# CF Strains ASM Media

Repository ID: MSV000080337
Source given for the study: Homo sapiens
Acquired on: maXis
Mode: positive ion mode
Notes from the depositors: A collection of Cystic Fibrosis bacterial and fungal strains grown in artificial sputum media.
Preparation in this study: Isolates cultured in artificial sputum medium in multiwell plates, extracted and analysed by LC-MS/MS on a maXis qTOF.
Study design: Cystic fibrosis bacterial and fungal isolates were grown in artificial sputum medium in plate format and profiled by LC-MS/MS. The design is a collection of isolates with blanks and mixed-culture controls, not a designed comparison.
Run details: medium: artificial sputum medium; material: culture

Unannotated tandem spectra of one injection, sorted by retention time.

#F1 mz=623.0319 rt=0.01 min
<mz>124.002</mz><i>242</i>
<mz>212.973</mz><i>193</i>
<mz>291.939</mz><i>334</i>
<mz>393.975</mz><i>400</i>
<mz>424.831</mz><i>230</i>
<mz>475.997</mz><i>400</i>
<mz>540.007</mz><i>625</i>
<mz>541.012</mz><i>216</i>
<mz>558.018</mz><i>400</i>
<mz>623.026</mz><i>999</i>

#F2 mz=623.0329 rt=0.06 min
<mz>206.974</mz><i>188</i>
<mz>393.970</mz><i>436</i>
<mz>455.986</mz><i>285</i>
<mz>457.983</mz><i>177</i>
<mz>475.997</mz><i>243</i>
<mz>477.991</mz><i>334</i>
<mz>540.002</mz><i>524</i>
<mz>541.012</mz><i>226</i>
<mz>558.018</mz><i>316</i>
<mz>623.032</mz><i>999</i>

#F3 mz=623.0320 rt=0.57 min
<mz>245.939</mz><i>161</i>
<mz>289.947</mz><i>211</i>
<mz>413.975</mz><i>199</i>
<mz>415.980</mz><i>149</i>
<mz>455.990</mz><i>165</i>
<mz>477.996</mz><i>393</i>
<mz>540.006</mz><i>595</i>
<mz>541.003</mz><i>166</i>
<mz>558.016</mz><i>370</i>
<mz>623.029</mz><i>999</i>

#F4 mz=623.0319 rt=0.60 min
<mz>182.968</mz><i>243</i>
<mz>393.976</mz><i>274</i>
<mz>413.975</mz><i>313</i>
<mz>455.987</mz><i>426</i>
<mz>475.997</mz><i>327</i>
<mz>477.987</mz><i>438</i>
<mz>540.007</mz><i>621</i>
<mz>558.017</mz><i>324</i>
<mz>602.015</mz><i>225</i>
<mz>623.033</mz><i>999</i>

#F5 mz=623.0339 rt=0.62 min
<mz>129.105</mz><i>168</i>
<mz>269.945</mz><i>175</i>
<mz>393.971</mz><i>256</i>
<mz>413.972</mz><i>188</i>
<mz>416.959</mz><i>197</i>
<mz>455.983</mz><i>221</i>
<mz>477.987</mz><i>466</i>
<mz>540.005</mz><i>557</i>
<mz>558.014</mz><i>267</i>
<mz>623.034</mz><i>999</i>

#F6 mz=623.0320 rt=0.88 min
<mz>181.015</mz><i>211</i>
<mz>265.092</mz><i>253</i>
<mz>393.966</mz><i>400</i>
<mz>415.975</mz><i>244</i>
<mz>419.116</mz><i>473</i>
<mz>475.995</mz><i>265</i>
<mz>477.988</mz><i>921</i>
<mz>540.003</mz><i>744</i>
<mz>558.022</mz><i>403</i>
<mz>623.028</mz><i>999</i>

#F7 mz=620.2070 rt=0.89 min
<mz>123.998</mz><i>254</i>
<mz>171.032</mz><i>279</i>
<mz>173.094</mz><i>294</i>
<mz>211.060</mz><i>272</i>
<mz>300.120</mz><i>319</i>
<mz>457.976</mz><i>272</i>
<mz>475.990</mz><i>276</i>
<mz>477.982</mz><i>999</i>
<mz>540.006</mz><i>981</i>
<mz>558.016</mz><i>294</i>

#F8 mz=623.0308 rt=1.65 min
<mz>245.935</mz><i>201</i>
<mz>331.962</mz><i>178</i>
<mz>393.973</mz><i>330</i>
<mz>413.977</mz><i>190</i>
<mz>475.996</mz><i>280</i>
<mz>477.987</mz><i>199</i>
<mz>540.003</mz><i>999</i>
<mz>541.009</mz><i>220</i>
<mz>559.031</mz><i>186</i>
<mz>623.034</mz><i>681</i>

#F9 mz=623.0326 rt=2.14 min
<mz>287.945</mz><i>301</i>
<mz>290.929</mz><i>250</i>
<mz>331.963</mz><i>281</i>
<mz>351.963</mz><i>264</i>
<mz>393.976</mz><i>221</i>
<mz>455.983</mz><i>355</i>
<mz>477.992</mz><i>255</i>
<mz>540.005</mz><i>999</i>
<mz>558.016</mz><i>516</i>
<mz>623.031</mz><i>962</i>

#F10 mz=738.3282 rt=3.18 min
<mz>199.120</mz><i>174</i>
<mz>210.117</mz><i>172</i>
<mz>256.133</mz><i>189</i>
<mz>261.085</mz><i>189</i>
<mz>325.152</mz><i>225</i>
<mz>339.173</mz><i>242</i>
<mz>411.183</mz><i>318</i>
<mz>490.233</mz><i>225</i>
<mz>508.238</mz><i>999</i>
<mz>643.328</mz><i>177</i>

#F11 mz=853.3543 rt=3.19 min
<mz>242.114</mz><i>112</i>
<mz>300.119</mz><i>173</i>
<mz>389.179</mz><i>88</i>
<mz>407.192</mz><i>999</i>
<mz>408.198</mz><i>233</i>
<mz>409.201</mz><i>116</i>
<mz>447.161</mz><i>80</i>
<mz>688.277</mz><i>131</i>
<mz>689.287</mz><i>86</i>
<mz>853.360</mz><i>220</i>

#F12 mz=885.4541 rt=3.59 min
<mz>211.144</mz><i>252</i>
<mz>340.191</mz><i>240</i>
<mz>358.195</mz><i>999</i>
<mz>359.199</mz><i>340</i>
<mz>415.186</mz><i>187</i>
<mz>487.234</mz><i>185</i>
<mz>500.274</mz><i>175</i>
<mz>528.265</mz><i>557</i>
<mz>882.567</mz><i>315</i>
<mz>885.453</mz><i>786</i>
